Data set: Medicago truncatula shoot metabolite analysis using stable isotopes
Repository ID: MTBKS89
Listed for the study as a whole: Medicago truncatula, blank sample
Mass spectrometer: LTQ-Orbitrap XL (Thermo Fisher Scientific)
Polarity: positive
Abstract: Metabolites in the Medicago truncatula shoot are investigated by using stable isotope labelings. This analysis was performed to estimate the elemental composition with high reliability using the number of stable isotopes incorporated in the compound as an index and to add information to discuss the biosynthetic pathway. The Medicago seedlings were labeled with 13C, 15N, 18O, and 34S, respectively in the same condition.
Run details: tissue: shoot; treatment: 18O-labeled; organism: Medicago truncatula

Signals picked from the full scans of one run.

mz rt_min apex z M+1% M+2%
200.058 19.36 1.8e5 - - -
140.071 19.36 1.5e5 - - -
201.060 19.36 1.5e5 - - -
605.245 19.36 1.5e5 - - -
129.116 19.39 2.7e5 - - -
109.101 19.39 2.5e5 - - -
338.145 19.39 2.3e5 1 37 -
333.166 19.39 2.3e5 - - -
381.176 19.42 4.3e5 1 19 19
430.229 19.42 3.0e5 1 17 -
214.068 19.42 3.0e5 2 25 -
389.181 19.42 2.1e5 - - -
363.165 19.42 1.8e5 - - -
506.193 19.42 1.7e5 - - -
421.184 19.42 1.5e5 - - -
403.158 19.42 1.4e5 - - -
443.238 19.42 1.2e5 - - -
434.239 19.42 1.1e5 - - -
186.956 19.46 4.4e5 - - -
384.187 19.46 4.0e5 1 16 -
158.962 19.46 2.8e5 - - -
249.061 19.46 2.3e5 1 10 15
367.160 19.46 2.0e5 - - -
317.124 19.46 1.3e5 - - -
345.132 19.46 1.1e5 - - -
228.065 19.49 3.3e5 - - -
389.142 19.49 3.0e5 1 16 11
402.223 19.49 2.7e5 - - -
417.176 19.49 2.6e5 1 22 -
439.158 19.49 2.5e5 - - -
309.118 19.49 2.3e5 - - -
400.218 19.49 1.7e5 - - -
248.578 19.49 1.5e5 - - -
237.070 19.49 1.1e5 - - -
437.191 19.53 4.2e5 1 21 -
461.177 19.53 4.1e5 1 23 18
367.139 19.53 2.1e5 - - -
459.173 19.53 1.8e5 1 19 -
153.116 19.53 1.6e5 - - -
239.075 19.53 1.5e5 - - -
456.222 19.53 1.4e5 1 24 -
230.103 19.56 5.5e5 1 11 -
439.149 19.56 3.1e5 1 20 -
291.086 19.56 2.3e5 1 14 -
402.234 19.56 1.3e5 - - -
693.314 19.59 4.6e5 - - -
245.186 19.59 4.3e5 1 14 -
691.310 19.59 3.8e5 - - -
456.245 19.59 2.8e5 - - -
289.082 19.59 2.7e5 1 14 -
461.200 19.59 1.5e5 - - -
439.218 19.59 1.2e5 - - -
404.156 19.62 4.4e5 1 14 15
331.079 19.62 4.1e5 1 15 9
408.237 19.62 2.0e5 1 19 -
316.140 19.62 1.8e5 - - -
189.128 19.62 1.2e5 - - -
409.111 19.62 1.2e5 - - -
237.606 19.66 6.0e5 2 25 -
395.230 19.66 5.9e5 1 21 -
440.288 19.66 5.2e5 1 24 -
408.248 19.66 4.8e5 1 22 -
231.173 19.66 4.8e5 1 15 -
393.226 19.66 4.0e5 1 21 -
438.284 19.66 3.4e5 1 20 -
236.603 19.66 3.1e5 2 25 -
804.476 19.66 3.0e5 - - -
209.154 19.66 3.0e5 - - -
413.203 19.66 3.0e5 - - -
809.432 19.66 2.6e5 - - -
811.436 19.66 2.6e5 - - -
226.098 19.66 2.4e5 2 19 -
703.321 19.66 1.8e5 - - -
217.092 19.66 1.7e5 - - -
701.316 19.66 1.6e5 - - -
479.183 19.66 1.4e5 - - -
216.090 19.66 1.2e5 - - -
371.137 19.66 1.1e5 - - -
229.169 19.66 1.1e5 - - -
169.148 19.66 1.1e5 - - -
391.222 19.66 1.1e5 - - -
420.764 19.69 4.7e5 2 47 -
421.766 19.69 3.8e5 - - -
351.158 19.69 2.7e5 1 20 -
739.339 19.69 1.8e5 - - -
734.384 19.69 1.6e5 - - -
349.153 19.69 1.5e5 - - -
378.156 19.69 1.4e5 - - -
225.095 19.69 1.3e5 - - -
646.275 19.69 1.3e5 1 34 -
456.233 19.72 3.4e5 1 20 14
231.050 19.72 2.4e5 - - -
305.123 19.72 2.2e5 - - -
461.189 19.72 1.5e5 1 16 -
201.557 19.75 3.1e5 2 19 -
349.163 19.75 2.0e5 - - -
371.145 19.75 1.3e5 - - -
187.110 19.75 1.1e5 - - -
227.153 19.78 4.8e5 - - -
209.142 19.78 4.7e5 1 14 -
